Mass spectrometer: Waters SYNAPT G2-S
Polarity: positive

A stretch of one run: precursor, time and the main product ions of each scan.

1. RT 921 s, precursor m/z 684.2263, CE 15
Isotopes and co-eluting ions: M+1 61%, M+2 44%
73.039 <10.6>
147.060 <19.0>
148.060 <6.8>
149.040 <7.7>
207.029 <37.2>
208.029 <3.9>
209.031 <3.5>
221.082 <28.5>
222.082 <7.6>
223.078 <3.0>
225.040 <3.1>
266.997 <26.0>
267.998 <6.2>
268.993 <5.2>
281.049 <19.7>
282.048 <4.5>
295.107 <3.1>
324.983 <2.6>
324.993 <4.0>
326.990 <3.3>
341.021 <100.0>
342.021 <37.8>
343.016 <14.1>
343.026 <3.4>
355.072 <37.5>
356.075 <14.6>
357.069 <11.8>
400.990 <13.9>
401.991 <5.0>
429.095 <53.6>
430.097 <22.6>
431.094 <14.7>
432.090 <3.7>
489.067 <1.7>
490.064 <3.3>
684.227 <31.2>

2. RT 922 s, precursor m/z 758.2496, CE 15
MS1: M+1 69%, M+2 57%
73.040 <8.3>
147.060 <19.0>
149.037 <3.4>
207.029 <18.8>
208.029 <5.4>
221.081 <23.9>
222.078 <2.3>
223.079 <3.3>
265.019 <3.5>
266.998 <11.6>
281.051 <100.0>
282.050 <27.5>
283.049 <13.2>
284.046 <3.0>
324.986 <3.8>
326.968 <15.4>
327.965 <4.0>
328.964 <5.0>
341.020 <41.8>
342.015 <3.6>
342.022 <12.2>
343.014 <4.2>
343.023 <6.8>
355.073 <19.8>
356.073 <4.7>
357.072 <4.2>
400.989 <4.8>
415.043 <19.7>
416.044 <6.1>
429.095 <16.5>
430.096 <6.6>
431.093 <5.8>
503.120 <19.0>
504.121 <8.0>
505.116 <5.8>
758.247 <27.8>

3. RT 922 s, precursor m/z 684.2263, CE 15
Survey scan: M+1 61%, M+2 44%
73.039 <13.6>
147.060 <19.6>
148.061 <3.4>
149.039 <5.5>
207.029 <23.4>
208.027 <3.9>
209.025 <11.2>
221.082 <42.0>
222.082 <6.8>
265.018 <4.6>
266.021 <3.3>
266.998 <20.1>
267.997 <6.6>
281.051 <20.3>
282.048 <3.9>
282.055 <4.0>
283.048 <3.5>
324.987 <9.2>
341.020 <100.0>
342.020 <31.8>
343.020 <12.7>
355.074 <45.4>
356.074 <11.8>
357.065 <3.3>
357.072 <9.1>
400.991 <24.6>
401.987 <6.8>
402.985 <3.5>
415.049 <3.4>
429.096 <70.7>
430.098 <40.9>
431.095 <24.2>
432.094 <7.0>
482.017 <4.5>
684.219 <21.5>
684.235 <12.6>

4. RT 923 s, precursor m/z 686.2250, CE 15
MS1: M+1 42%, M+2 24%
73.040 <28.1>
147.059 <45.5>
148.059 <16.1>
207.029 <39.4>
208.032 <30.6>
209.024 <13.2>
210.031 <10.6>
221.080 <61.1>
222.082 <45.0>
223.083 <13.5>
266.997 <32.9>
267.998 <20.4>
281.050 <34.2>
282.050 <14.3>
283.048 <13.6>
324.988 <20.4>
325.984 <10.2>
326.990 <17.3>
341.020 <100.0>
342.018 <51.7>
342.025 <36.0>
343.018 <76.1>
344.012 <10.7>
344.021 <27.1>
355.074 <38.5>
356.072 <55.3>
357.072 <39.0>
401.985 <18.0>
402.989 <21.5>
429.097 <51.1>
430.100 <39.4>
431.094 <71.2>
432.097 <21.4>
433.088 <16.0>
607.012 <10.1>
686.220 <64.0>

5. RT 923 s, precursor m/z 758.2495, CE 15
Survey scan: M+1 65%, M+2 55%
73.040 <4.4>
147.060 <18.8>
207.028 <14.9>
208.029 <2.8>
221.081 <28.3>
222.081 <3.5>
265.018 <2.6>
266.997 <10.7>
267.997 <2.1>
281.051 <100.0>
282.051 <21.9>
283.048 <9.8>
299.060 <3.9>
324.988 <5.1>
324.995 <1.9>
326.966 <11.0>
327.968 <3.8>
328.967 <2.8>
341.021 <37.5>
342.021 <14.3>
343.016 <6.2>
355.073 <17.1>
356.074 <5.0>
357.071 <3.5>
359.029 <2.1>
400.994 <2.3>
415.042 <14.0>
416.044 <5.8>
417.041 <3.5>
429.097 <19.6>
430.098 <7.7>
431.098 <2.4>
503.119 <15.0>
504.118 <8.4>
505.118 <5.8>
758.250 <36.3>

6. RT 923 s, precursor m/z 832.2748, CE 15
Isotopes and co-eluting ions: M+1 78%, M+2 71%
73.039 <9.0>
112.034 <2.4>
147.059 <12.6>
207.028 <14.9>
207.122 <2.1>
221.081 <40.0>
222.082 <8.4>
223.079 <5.3>
266.998 <25.4>
267.996 <6.4>
268.993 <2.5>
281.050 <71.2>
282.051 <12.9>
283.045 <4.4>
283.054 <2.9>
297.103 <2.1>
324.989 <3.7>
326.966 <4.0>
326.973 <4.9>
327.967 <3.0>
341.020 <27.4>
342.022 <7.8>
343.022 <8.5>
355.073 <100.0>
356.073 <32.9>
357.070 <22.8>
358.076 <2.9>
400.990 <6.1>
402.992 <3.2>
415.044 <9.2>
416.044 <3.0>
429.095 <14.3>
430.099 <3.3>
503.119 <5.2>
504.120 <2.3>
832.277 <28.1>

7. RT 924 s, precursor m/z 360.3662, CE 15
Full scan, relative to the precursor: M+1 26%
91.048 <16.6>
92.052 <0.8>
137.083 <1.4>
161.088 <1.0>
179.065 <1.4>
193.068 <0.6>
195.082 <0.7>
195.088 <0.6>
210.124 <1.0>
218.187 <0.9>
225.181 <0.9>
238.253 <0.6>
256.145 <2.9>
262.903 <1.3>
268.298 <55.2>
268.954 <1.7>
269.301 <11.0>
270.312 <0.8>
282.018 <0.8>
289.180 <1.0>
297.913 <1.0>
318.106 <1.9>
324.193 <2.6>
325.984 <0.8>
326.687 <0.7>
326.971 <0.6>
328.966 <1.0>
342.014 <0.6>
342.031 <0.7>
360.366 <100.0>

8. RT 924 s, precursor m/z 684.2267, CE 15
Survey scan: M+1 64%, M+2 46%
73.039 <10.0>
147.060 <19.9>
148.060 <3.1>
149.056 <3.6>
207.028 <28.8>
208.027 <2.6>
221.080 <36.4>
222.083 <6.4>
223.078 <5.8>
225.037 <3.0>
250.966 <4.1>
265.017 <2.4>
266.997 <21.8>
267.999 <4.3>
268.995 <3.1>
281.050 <32.3>
282.050 <8.9>
283.049 <5.5>
295.111 <3.2>
324.991 <10.4>
326.984 <3.1>
341.021 <100.0>
342.021 <32.3>
343.018 <21.3>
355.074 <38.2>
356.074 <12.2>
357.064 <2.6>
357.073 <5.3>
400.993 <10.5>
402.986 <2.9>
429.095 <57.0>
430.099 <25.0>
431.094 <14.2>
432.097 <3.9>
489.067 <4.0>
684.227 <34.7>

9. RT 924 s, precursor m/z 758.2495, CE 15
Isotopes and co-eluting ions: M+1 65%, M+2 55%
73.040 <8.4>
147.060 <22.1>
148.062 <4.0>
149.040 <3.3>
207.028 <12.3>
221.081 <25.2>
222.081 <6.7>
265.017 <1.9>
266.998 <8.9>
267.997 <3.4>
281.050 <100.0>
282.051 <22.9>
283.048 <12.0>
299.061 <2.2>
324.989 <4.3>
326.967 <17.4>
327.965 <1.9>
328.968 <1.9>
341.020 <42.6>
342.022 <14.5>
343.014 <3.4>
343.021 <3.7>
355.072 <15.2>
356.073 <5.1>
357.070 <2.9>
400.990 <3.5>
415.042 <12.2>
416.044 <5.0>
417.040 <4.0>
429.094 <15.1>
430.097 <9.4>
431.095 <3.3>
503.120 <16.9>
504.120 <6.7>
505.120 <5.8>
758.249 <34.6>

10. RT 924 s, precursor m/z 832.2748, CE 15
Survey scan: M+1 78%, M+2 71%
73.039 <6.7>
73.043 <1.9>
147.060 <14.3>
207.028 <12.9>
221.081 <34.0>
222.082 <5.8>
223.076 <2.7>
266.998 <25.6>
268.001 <5.3>
268.997 <3.3>
281.050 <62.6>
282.051 <12.5>
283.048 <7.0>
295.107 <2.0>
324.983 <2.1>
326.968 <11.9>
327.967 <3.9>
341.020 <21.7>
342.018 <9.9>
343.018 <4.8>
355.074 <100.0>
356.074 <25.6>
357.065 <7.8>
357.073 <13.1>
358.069 <2.3>
400.991 <6.9>
401.992 <2.3>
415.045 <14.3>
416.040 <3.3>
416.048 <2.0>
429.093 <8.6>
429.100 <4.4>
430.102 <3.0>
503.121 <3.9>
504.121 <3.9>
832.277 <37.0>

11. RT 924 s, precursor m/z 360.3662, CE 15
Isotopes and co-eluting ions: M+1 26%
58.058 <0.6>
65.031 <1.5>
91.047 <18.2>
92.051 <2.6>
137.030 <1.7>
149.024 <0.6>
161.074 <1.5>
181.050 <1.2>
198.121 <0.9>
198.142 <0.7>
199.054 <0.6>
218.853 <1.6>
225.094 <0.9>
237.234 <0.7>
254.248 <0.7>
259.021 <1.5>
268.298 <39.7>
268.934 <0.9>
269.301 <6.4>
270.304 <1.0>
271.124 <2.3>
296.964 <0.7>
298.833 <1.5>
299.933 <0.9>
300.089 <1.0>
302.894 <1.0>
322.166 <1.8>
327.968 <2.2>
328.959 <1.3>
330.960 <0.7>
335.194 <1.9>
337.133 <1.4>
342.016 <0.6>
343.024 <1.1>
360.366 <100.0>

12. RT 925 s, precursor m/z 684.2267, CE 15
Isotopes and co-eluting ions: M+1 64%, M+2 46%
73.039 <7.8>
147.059 <12.0>
148.058 <3.7>
207.028 <30.2>
208.032 <3.0>
221.081 <47.3>
222.083 <4.7>
223.081 <4.7>
225.039 <3.3>
266.998 <20.0>
267.998 <10.7>
268.991 <3.1>
268.998 <3.1>
281.050 <22.9>
283.045 <2.5>
295.099 <2.5>
324.987 <10.5>
325.988 <3.6>
327.988 <2.2>
341.020 <100.0>
342.021 <29.5>
343.018 <15.0>
344.019 <2.2>
355.072 <34.1>
356.072 <10.0>
356.082 <3.7>
357.073 <7.1>
400.988 <6.6>
401.991 <7.8>
402.988 <4.7>
429.095 <57.7>
430.094 <25.7>
431.096 <22.0>
432.095 <4.2>
489.063 <3.1>
684.228 <41.1>

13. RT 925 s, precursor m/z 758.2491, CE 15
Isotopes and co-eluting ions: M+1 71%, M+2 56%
73.040 <4.9>
147.060 <18.7>
148.060 <3.7>
149.039 <2.5>
207.028 <15.1>
221.081 <23.4>
222.081 <5.6>
223.080 <3.2>
266.997 <8.1>
267.996 <2.6>
281.050 <100.0>
282.051 <22.7>
283.048 <13.5>
283.055 <3.9>
299.063 <3.1>
324.984 <2.2>
326.968 <15.1>
327.969 <3.1>
328.962 <2.3>
341.020 <39.3>
342.022 <12.6>
343.017 <7.7>
355.073 <18.3>
356.075 <4.5>
357.072 <5.5>
415.044 <13.5>
416.046 <5.9>
417.044 <3.6>
429.097 <18.5>
430.094 <4.0>
430.103 <2.7>
431.093 <3.1>
503.120 <16.1>
504.116 <10.0>
505.121 <6.3>
758.250 <34.4>

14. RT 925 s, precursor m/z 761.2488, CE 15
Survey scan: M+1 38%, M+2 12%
73.040 <14.9>
147.060 <22.1>
148.060 <12.3>
149.039 <11.1>
207.028 <23.8>
209.026 <13.2>
221.081 <38.1>
222.082 <11.5>
267.001 <20.3>
281.050 <90.0>
282.050 <81.3>
283.049 <100.0>
284.050 <17.3>
326.967 <21.8>
341.020 <44.1>
342.019 <24.1>
342.044 <9.2>
343.011 <13.1>
343.019 <46.3>
344.015 <16.1>
344.023 <12.2>
355.071 <13.2>
356.075 <22.1>
357.073 <13.8>
416.041 <9.5>
417.042 <23.3>
418.044 <11.8>
429.097 <11.0>
430.097 <17.1>
431.094 <16.4>
432.093 <9.0>
504.124 <10.6>
505.118 <25.6>
506.122 <10.3>
549.744 <11.5>
761.248 <79.4>

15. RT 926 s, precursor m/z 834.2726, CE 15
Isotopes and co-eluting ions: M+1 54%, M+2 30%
73.040 <10.3>
147.060 <22.6>
149.055 <4.0>
207.029 <15.6>
208.026 <6.5>
208.031 <4.2>
221.081 <33.9>
222.082 <17.0>
266.995 <20.2>
267.002 <8.3>
267.998 <17.7>
268.991 <5.1>
281.051 <70.0>
282.048 <15.2>
282.057 <17.0>
283.046 <15.9>
284.049 <6.8>
328.965 <8.7>
341.011 <5.4>
341.019 <20.3>
342.020 <5.0>
343.018 <12.3>
355.074 <100.0>
356.073 <61.9>
357.070 <43.2>
358.079 <9.7>
401.990 <4.5>
402.992 <7.4>
415.044 <6.3>
416.042 <10.5>
430.099 <13.2>
491.067 <4.9>
504.128 <4.6>
505.120 <6.5>
834.267 <39.9>
834.283 <22.0>

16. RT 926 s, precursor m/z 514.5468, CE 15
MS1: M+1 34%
87.034 <0.5>
91.046 <1.4>
91.049 <0.8>
159.074 <0.7>
198.072 <0.5>
212.234 <1.1>
226.248 <2.4>
226.255 <1.1>
227.253 <0.8>
240.052 <1.0>
240.266 <18.2>
241.271 <2.5>
254.281 <0.6>
299.122 <0.6>
310.349 <0.6>
321.350 <0.5>
394.445 <0.7>
403.462 <0.6>
422.477 <39.2>
422.515 <0.5>
423.483 <9.0>
424.483 <2.4>
424.497 <0.6>
424.790 <0.7>
439.084 <0.7>
445.905 <0.5>
450.212 <0.5>
458.009 <0.7>
493.522 <0.7>
498.210 <0.8>
499.278 <0.6>
514.548 <100.0>

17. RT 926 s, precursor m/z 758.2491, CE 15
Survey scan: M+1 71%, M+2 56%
73.039 <6.0>
147.060 <18.5>
149.039 <3.3>
207.028 <19.9>
208.028 <3.3>
221.081 <27.4>
222.079 <2.0>
222.086 <2.1>
265.017 <3.0>
266.997 <11.1>
268.001 <2.7>
281.050 <100.0>
282.051 <25.6>
283.049 <13.2>
284.048 <2.1>
299.062 <2.8>
324.986 <4.0>
326.967 <15.4>
327.969 <3.3>
341.021 <41.2>
342.020 <12.9>
343.017 <7.0>
355.073 <17.4>
356.074 <5.0>
357.070 <2.6>
400.990 <2.1>
415.042 <12.8>
416.047 <4.9>
417.042 <3.5>
429.095 <16.0>
430.095 <6.8>
431.095 <3.9>
503.117 <14.5>
504.119 <6.8>
505.118 <6.0>
758.249 <32.9>

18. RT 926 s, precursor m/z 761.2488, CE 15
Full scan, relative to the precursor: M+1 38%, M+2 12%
73.040 <14.4>
147.060 <38.2>
149.039 <12.0>
149.057 <9.4>
207.027 <22.6>
209.023 <14.1>
221.080 <24.1>
222.081 <12.3>
223.077 <13.8>
265.017 <8.2>
281.050 <100.0>
282.051 <73.7>
283.047 <61.2>
284.049 <19.9>
326.966 <13.7>
328.964 <16.9>
341.022 <26.4>
342.021 <29.4>
343.016 <39.8>
343.026 <11.4>
344.019 <10.2>
345.019 <11.2>
355.072 <12.3>
356.073 <7.9>
357.068 <12.4>
358.073 <9.6>
416.042 <12.7>
417.042 <16.6>
429.099 <8.1>
430.099 <13.8>
431.098 <17.9>
432.097 <14.8>
505.116 <16.0>
506.114 <11.5>
507.112 <12.4>
761.246 <55.6>

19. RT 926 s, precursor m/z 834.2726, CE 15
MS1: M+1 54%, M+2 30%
73.039 <8.8>
147.061 <7.5>
207.029 <20.4>
208.026 <8.5>
221.081 <58.1>
222.080 <21.5>
223.077 <14.6>
249.985 <5.3>
267.000 <28.1>
267.996 <10.0>
268.002 <6.9>
268.995 <10.8>
281.051 <79.0>
282.050 <46.4>
283.046 <21.8>
284.046 <8.2>
326.966 <9.9>
341.021 <21.2>
342.024 <12.2>
343.020 <13.8>
355.072 <100.0>
356.074 <58.0>
357.071 <61.8>
358.072 <12.9>
359.073 <5.3>
401.994 <12.8>
402.989 <6.0>
415.038 <5.9>
416.046 <6.0>
417.042 <8.3>
418.036 <5.0>
429.087 <5.9>
429.096 <5.9>
431.095 <7.7>
505.112 <14.9>
834.272 <61.3>

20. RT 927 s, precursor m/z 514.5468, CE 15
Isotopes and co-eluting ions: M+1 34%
69.062 <1.4>
77.031 <0.5>
91.047 <6.9>
109.094 <0.8>
142.153 <0.5>
199.219 <0.6>
226.248 <0.6>
227.250 <1.0>
240.266 <22.5>
241.269 <6.8>
268.292 <0.6>
271.734 <0.9>
292.106 <0.7>
310.218 <0.9>
311.092 <1.0>
327.982 <0.5>
347.158 <1.0>
349.170 <0.5>
362.944 <0.7>
395.159 <1.3>
402.371 <0.8>
422.479 <41.0>
422.513 <0.6>
423.475 <4.9>
423.484 <13.7>
423.788 <0.6>
424.488 <2.7>
425.495 <0.6>
433.661 <0.7>
438.167 <0.8>
450.206 <0.6>
450.504 <0.7>
483.530 <0.6>
486.386 <0.6>
514.548 <100.0>

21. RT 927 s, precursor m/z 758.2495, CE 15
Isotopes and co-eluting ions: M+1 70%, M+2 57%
73.039 <4.5>
147.060 <21.8>
148.059 <2.4>
207.028 <20.3>
208.028 <2.7>
221.081 <24.4>
222.083 <5.0>
223.077 <3.4>
265.015 <2.4>
266.998 <12.6>
267.998 <3.7>
281.050 <100.0>
282.051 <25.8>
283.049 <13.5>
324.989 <3.7>
326.967 <13.9>
327.971 <1.7>
341.020 <51.5>
342.020 <12.8>
343.018 <9.1>
344.018 <2.1>
355.073 <13.8>
356.072 <4.5>
357.071 <2.1>
400.991 <2.0>
415.044 <16.2>
416.042 <5.0>
417.043 <4.7>
429.096 <16.6>
430.096 <7.2>
431.092 <4.2>
503.118 <13.2>
504.119 <8.5>
505.117 <5.7>
506.112 <1.8>
758.250 <30.6>

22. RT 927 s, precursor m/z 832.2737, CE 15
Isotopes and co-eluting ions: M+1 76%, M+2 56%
73.040 <5.7>
147.060 <11.0>
149.040 <3.8>
207.028 <16.4>
221.081 <44.7>
222.081 <9.9>
266.997 <28.4>
267.998 <4.4>
268.996 <4.9>
281.050 <60.4>
282.051 <15.7>
283.049 <6.3>
295.103 <2.4>
324.988 <2.6>
326.968 <7.1>
327.970 <2.2>
341.021 <19.8>
342.021 <6.3>
343.021 <5.5>
355.073 <100.0>
356.074 <27.6>
357.068 <10.5>
357.078 <6.8>
400.991 <9.0>
401.988 <4.2>
415.043 <8.8>
416.044 <4.9>
429.098 <8.7>
430.097 <2.5>
431.093 <3.5>
489.066 <2.5>
503.114 <2.6>
503.124 <2.2>
504.119 <2.8>
505.121 <3.4>
832.272 <31.9>

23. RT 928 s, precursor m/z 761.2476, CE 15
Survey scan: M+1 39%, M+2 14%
73.040 <10.5>
147.060 <30.1>
148.061 <10.0>
149.040 <12.9>
207.028 <24.0>
209.026 <9.0>
221.081 <35.7>
222.078 <9.1>
222.086 <9.1>
223.077 <16.8>
265.020 <8.8>
281.049 <80.7>
282.051 <59.5>
283.047 <100.0>
284.045 <21.6>
284.051 <15.6>
326.966 <9.0>
328.964 <16.7>
329.964 <9.6>
341.020 <45.0>
342.022 <34.9>
343.017 <46.7>
344.019 <12.0>
355.074 <10.1>
356.076 <21.1>
357.071 <17.2>
416.043 <15.6>
417.038 <14.3>
418.041 <14.3>
430.098 <11.3>
431.094 <28.7>
504.121 <14.6>
505.119 <12.9>
506.115 <12.3>
761.241 <34.5>
761.255 <41.7>

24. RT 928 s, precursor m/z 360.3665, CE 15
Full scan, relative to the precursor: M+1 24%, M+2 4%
58.055 <0.6>
75.035 <1.0>
91.047 <11.4>
92.048 <0.9>
96.038 <1.1>
228.737 <1.5>
256.112 <0.8>
268.301 <29.7>
268.906 <0.5>
269.303 <7.6>
269.309 <2.1>
270.294 <1.0>
270.852 <0.5>
271.822 <1.3>
273.950 <1.3>
277.915 <1.3>
309.843 <1.0>
326.985 <0.7>
329.967 <0.6>
342.022 <1.0>
343.026 <0.6>
360.366 <100.0>

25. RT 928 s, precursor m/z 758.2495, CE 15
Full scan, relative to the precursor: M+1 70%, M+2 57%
73.039 <6.9>
147.060 <22.5>
148.059 <2.6>
207.029 <15.8>
208.027 <2.8>
221.081 <25.2>
222.082 <4.2>
223.077 <3.2>
265.016 <2.3>
266.997 <10.7>
267.999 <2.7>
281.050 <100.0>
282.051 <25.1>
283.048 <11.6>
295.105 <2.4>
324.989 <3.6>
326.968 <13.8>
327.967 <4.9>
328.964 <2.4>
341.020 <46.0>
342.021 <13.1>
343.019 <7.1>
355.072 <14.7>
356.074 <6.3>
357.069 <3.4>
400.989 <2.6>
415.043 <12.7>
416.042 <5.8>
417.041 <2.2>
429.097 <12.9>
430.096 <5.3>
431.095 <4.3>
503.119 <15.4>
504.120 <7.1>
505.122 <3.5>
758.250 <28.6>

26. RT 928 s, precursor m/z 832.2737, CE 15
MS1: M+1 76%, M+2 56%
73.039 <6.9>
147.059 <14.7>
207.028 <12.0>
221.080 <44.1>
222.081 <8.1>
266.998 <26.6>
267.999 <5.7>
268.994 <2.8>
281.050 <59.2>
282.051 <14.3>
283.048 <6.8>
283.057 <2.3>
295.104 <2.6>
299.062 <1.9>
326.968 <8.2>
327.963 <2.8>
327.970 <3.3>
341.019 <23.9>
342.022 <7.2>
343.016 <2.4>
355.072 <100.0>
356.073 <32.9>
357.064 <3.2>
357.074 <13.1>
358.068 <2.4>
358.077 <2.7>
400.989 <7.2>
401.992 <2.6>
415.042 <12.0>
416.043 <5.4>
429.096 <8.8>
430.090 <3.0>
431.093 <2.0>
503.121 <6.9>
504.122 <4.2>
832.273 <33.6>

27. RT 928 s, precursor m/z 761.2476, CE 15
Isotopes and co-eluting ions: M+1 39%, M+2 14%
73.040 <16.4>
147.060 <31.9>
207.027 <23.6>
208.033 <8.3>
209.025 <11.4>
221.080 <31.5>
222.085 <11.4>
223.079 <26.8>
266.994 <9.5>
268.997 <14.1>
281.050 <100.0>
282.052 <65.9>
283.048 <82.7>
284.050 <19.8>
285.047 <10.6>
326.969 <11.3>
326.986 <11.2>
327.967 <16.5>
328.963 <11.3>
341.021 <40.4>
342.022 <19.3>
343.016 <53.6>
344.019 <12.4>
355.071 <14.7>
357.070 <19.0>
415.041 <11.2>
417.033 <11.1>
417.044 <22.7>
430.094 <11.5>
431.091 <8.2>
431.098 <18.5>
503.120 <8.9>
504.128 <8.3>
505.115 <22.3>
506.116 <20.4>
761.248 <58.2>

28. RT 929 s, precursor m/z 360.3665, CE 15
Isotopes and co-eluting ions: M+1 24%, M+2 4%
65.029 <1.1>
91.048 <19.6>
92.052 <3.5>
107.044 <1.8>
126.088 <0.7>
133.078 <0.8>
163.117 <1.2>
184.112 <2.1>
185.126 <0.7>
196.072 <1.4>
240.230 <1.6>
240.269 <1.3>
253.090 <0.8>
254.247 <1.2>
256.251 <1.5>
260.037 <1.2>
268.228 <1.0>
268.300 <42.7>
269.304 <15.6>
270.100 <0.7>
270.240 <1.1>
270.301 <3.1>
294.936 <1.0>
295.937 <0.7>
296.915 <2.4>
296.929 <1.7>
297.912 <1.5>
307.815 <0.7>
325.990 <0.9>
330.957 <2.5>
334.070 <0.9>
343.024 <2.0>
345.025 <0.8>
346.976 <0.9>
357.849 <1.1>
360.366 <100.0>

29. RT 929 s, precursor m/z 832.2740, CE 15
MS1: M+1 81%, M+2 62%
73.040 <5.9>
147.059 <13.9>
148.059 <1.8>
207.029 <14.8>
208.029 <1.8>
221.081 <40.2>
222.081 <6.1>
266.998 <26.5>
267.996 <3.0>
268.003 <2.5>
268.994 <3.5>
281.051 <62.1>
282.050 <15.9>
283.047 <7.0>
324.990 <3.7>
326.969 <9.3>
327.968 <2.0>
341.021 <22.5>
342.021 <8.0>
343.018 <4.6>
355.073 <100.0>
356.074 <30.9>
357.071 <19.8>
358.072 <2.5>
400.990 <7.9>
401.988 <3.3>
402.991 <2.6>
415.043 <9.7>
416.043 <3.9>
417.040 <2.2>
429.097 <9.0>
430.100 <4.3>
503.116 <4.4>
504.120 <2.3>
505.114 <2.0>
832.274 <41.6>

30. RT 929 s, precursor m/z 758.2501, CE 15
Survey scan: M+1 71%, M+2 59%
73.040 <8.3>
147.060 <23.1>
148.062 <3.1>
149.039 <2.5>
207.029 <16.2>
221.081 <23.6>
222.082 <4.7>
223.080 <2.7>
265.018 <2.6>
266.999 <8.1>
281.050 <100.0>
282.051 <27.1>
283.049 <15.1>
299.062 <2.9>
324.989 <5.3>
325.991 <3.1>
326.968 <16.1>
327.967 <5.1>
328.966 <2.4>
341.021 <41.8>
342.022 <11.7>
343.019 <5.2>
355.073 <13.4>
356.074 <7.6>
357.072 <3.6>
400.991 <1.9>
415.043 <19.6>
416.044 <5.2>
417.041 <5.1>
429.096 <15.6>
430.095 <6.6>
431.095 <5.8>
503.121 <14.6>
504.120 <7.6>
505.118 <4.0>
758.250 <27.4>

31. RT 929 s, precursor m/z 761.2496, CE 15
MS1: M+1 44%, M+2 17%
73.040 <12.0>
147.059 <36.9>
148.059 <12.3>
207.030 <17.1>
208.028 <15.1>
209.025 <10.4>
221.079 <12.4>
223.078 <19.5>
268.997 <10.7>
281.050 <100.0>
282.050 <67.1>
283.049 <95.1>
284.047 <21.6>
284.053 <14.1>
326.967 <13.9>
327.969 <12.4>
328.963 <11.9>
341.019 <38.8>
342.022 <13.6>
343.021 <35.6>
344.023 <16.6>
355.075 <13.4>
356.075 <10.8>
357.070 <30.6>
415.042 <13.3>
417.041 <20.1>
418.038 <11.1>
429.094 <15.0>
430.098 <14.2>
431.087 <10.8>
431.098 <18.7>
432.095 <16.4>
504.122 <11.5>
505.115 <27.4>
506.117 <10.4>
761.250 <54.8>

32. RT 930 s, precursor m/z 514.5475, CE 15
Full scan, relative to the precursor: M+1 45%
52.059 <0.8>
91.048 <5.6>
92.051 <0.6>
142.153 <1.1>
164.158 <1.1>
212.231 <1.4>
226.244 <1.0>
226.252 <2.3>
240.265 <21.7>
241.268 <3.2>
259.010 <1.0>
279.849 <1.0>
329.059 <1.0>
330.139 <0.9>
332.153 <1.4>
333.695 <1.0>
383.793 <0.9>
422.477 <61.3>
422.660 <0.6>
423.220 <0.8>
423.281 <0.9>
423.480 <11.4>
424.484 <2.4>
476.443 <0.6>
483.391 <0.9>
485.164 <0.7>
509.421 <1.2>
514.548 <100.0>

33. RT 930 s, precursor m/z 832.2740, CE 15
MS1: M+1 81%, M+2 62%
73.040 <7.3>
147.059 <11.3>
149.040 <2.5>
207.028 <13.5>
221.080 <40.0>
222.080 <4.8>
222.085 <3.8>
223.078 <4.0>
266.998 <21.7>
267.998 <5.5>
268.992 <1.5>
281.050 <64.9>
282.051 <15.6>
283.048 <9.3>
326.965 <6.2>
327.967 <1.8>
341.021 <23.5>
342.020 <6.6>
343.017 <5.0>
355.073 <100.0>
356.073 <35.4>
357.072 <19.4>
358.072 <2.4>
400.990 <6.8>
401.990 <2.8>
415.042 <11.2>
416.041 <4.3>
417.043 <2.5>
429.096 <10.0>
430.092 <3.7>
431.096 <2.2>
503.119 <4.2>
504.117 <2.7>
505.112 <2.0>
577.141 <1.7>
832.274 <30.9>

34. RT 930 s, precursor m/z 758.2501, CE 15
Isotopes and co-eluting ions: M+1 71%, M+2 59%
73.040 <4.1>
147.060 <17.1>
149.038 <4.4>
207.028 <15.2>
208.029 <3.5>
221.080 <21.9>
222.082 <5.3>
223.078 <1.9>
265.018 <3.4>
266.997 <8.0>
281.050 <100.0>
282.051 <27.1>
283.047 <9.8>
283.053 <3.5>
284.050 <2.9>
295.101 <2.4>
324.989 <3.1>
326.967 <17.7>
327.968 <4.0>
341.021 <43.4>
342.021 <12.8>
343.018 <8.5>
355.073 <18.1>
356.075 <4.9>
357.069 <4.0>
415.042 <15.6>
416.044 <7.5>
417.043 <5.1>
429.095 <17.4>
430.097 <6.6>
431.095 <3.4>
503.120 <16.4>
504.117 <6.4>
505.117 <5.8>
506.122 <2.3>
758.249 <27.2>

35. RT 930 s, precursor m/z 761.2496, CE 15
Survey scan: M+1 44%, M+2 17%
73.040 <7.2>
147.060 <35.2>
207.029 <13.6>
221.078 <12.8>
221.083 <25.0>
222.083 <16.9>
223.078 <10.6>
281.050 <100.0>
282.052 <49.4>
283.047 <50.0>
283.053 <18.2>
284.044 <9.0>
284.054 <10.2>
326.970 <15.7>
327.961 <7.7>
328.965 <11.7>
341.019 <32.8>
342.020 <22.6>
343.016 <24.2>
343.026 <7.6>
344.020 <6.9>
355.070 <15.0>
356.074 <13.6>
357.069 <14.2>
357.079 <6.7>
358.072 <10.7>
359.074 <9.9>
415.043 <7.3>
417.039 <22.0>
418.047 <7.3>
430.096 <8.8>
431.096 <15.6>
432.091 <12.7>
505.122 <14.8>
506.116 <12.7>
761.250 <27.9>

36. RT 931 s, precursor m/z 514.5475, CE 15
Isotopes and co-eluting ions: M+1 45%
91.047 <1.5>
130.156 <0.9>
165.068 <0.5>
226.249 <5.6>
227.255 <1.7>
240.265 <15.6>
240.270 <6.9>
241.268 <2.8>
241.274 <1.2>
258.214 <0.7>
268.303 <0.5>
304.948 <0.8>
320.140 <0.5>
392.195 <0.9>
402.101 <1.2>
420.333 <0.6>
422.478 <33.9>
423.160 <0.6>
423.356 <0.5>
423.482 <9.7>
424.486 <1.0>
424.494 <1.7>
441.462 <0.9>
462.720 <0.6>
483.246 <0.5>
486.327 <0.5>
487.868 <1.2>
494.034 <0.9>
500.171 <0.6>
510.544 <0.6>
514.548 <100.0>

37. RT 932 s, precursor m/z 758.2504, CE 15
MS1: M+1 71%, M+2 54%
73.040 <5.3>
147.059 <22.4>
149.039 <6.3>
207.028 <16.6>
208.032 <3.4>
221.081 <27.1>
222.081 <2.3>
223.078 <1.9>
265.017 <3.3>
266.998 <10.4>
267.998 <3.5>
281.050 <100.0>
282.051 <31.0>
283.046 <13.1>
284.049 <1.7>
299.061 <4.0>
324.987 <5.7>
326.967 <11.6>
327.969 <4.1>
341.020 <45.9>
342.020 <16.8>
343.016 <9.4>
355.072 <20.1>
356.075 <4.7>
415.043 <19.8>
416.036 <2.4>
416.044 <4.5>
417.043 <3.9>
429.096 <18.6>
430.096 <5.1>
430.104 <2.7>
431.094 <6.5>
503.120 <21.5>
504.121 <8.0>
505.114 <4.4>
758.251 <34.4>

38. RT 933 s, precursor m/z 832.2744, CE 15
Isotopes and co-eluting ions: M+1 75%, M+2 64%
73.040 <7.2>
147.060 <14.6>
149.039 <3.1>
207.029 <15.6>
208.029 <3.2>
221.081 <37.6>
222.081 <9.4>
223.078 <3.0>
266.998 <23.4>
267.999 <5.4>
268.996 <3.8>
281.050 <62.0>
282.052 <20.8>
283.048 <6.0>
295.100 <2.5>
324.985 <1.7>
326.968 <6.9>
341.020 <28.1>
342.020 <9.5>
343.019 <3.4>
355.073 <100.0>
356.073 <36.4>
357.071 <14.9>
358.071 <2.3>
400.991 <9.9>
401.993 <1.9>
415.042 <16.2>
416.042 <4.0>
417.043 <1.8>
429.095 <11.2>
430.096 <6.9>
431.092 <2.2>
503.119 <7.4>
504.121 <4.1>
577.141 <2.2>
832.274 <40.8>

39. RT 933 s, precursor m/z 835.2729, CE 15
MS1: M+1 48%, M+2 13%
73.040 <16.2>
147.059 <20.5>
148.062 <8.4>
207.029 <22.3>
209.026 <9.3>
221.081 <53.3>
222.082 <12.9>
223.078 <22.4>
266.996 <21.4>
267.995 <13.1>
268.995 <15.5>
281.047 <29.1>
281.053 <35.0>
282.052 <42.9>
283.048 <34.4>
284.047 <10.9>
326.966 <9.0>
328.966 <13.1>
341.017 <9.3>
341.027 <10.9>
342.019 <17.9>
343.016 <14.2>
355.074 <62.7>
356.074 <38.7>
356.081 <12.2>
357.072 <100.0>
358.072 <23.1>
359.069 <8.0>
400.992 <8.3>
416.043 <11.5>
417.043 <7.1>
429.095 <7.6>
431.095 <11.2>
505.115 <6.6>
579.136 <6.5>
835.273 <63.9>

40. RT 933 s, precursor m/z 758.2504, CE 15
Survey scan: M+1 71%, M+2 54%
73.040 <7.5>
147.059 <24.3>
148.058 <2.1>
149.040 <3.3>
207.028 <17.8>
208.028 <3.8>
221.081 <31.0>
222.080 <5.9>
223.082 <2.8>
265.019 <3.1>
266.997 <9.8>
267.999 <2.9>
281.050 <100.0>
282.050 <25.0>
283.047 <11.9>
299.059 <3.0>
324.988 <3.5>
326.967 <16.1>
327.965 <5.7>
341.020 <42.8>
342.021 <14.5>
343.017 <8.0>
355.071 <15.7>
356.074 <6.4>
357.069 <3.5>
415.043 <18.0>
416.043 <5.8>
417.041 <3.1>
429.096 <17.9>
430.091 <7.0>
431.096 <4.2>
503.118 <15.6>
504.120 <9.0>
505.117 <7.7>
506.117 <2.1>
758.247 <34.6>
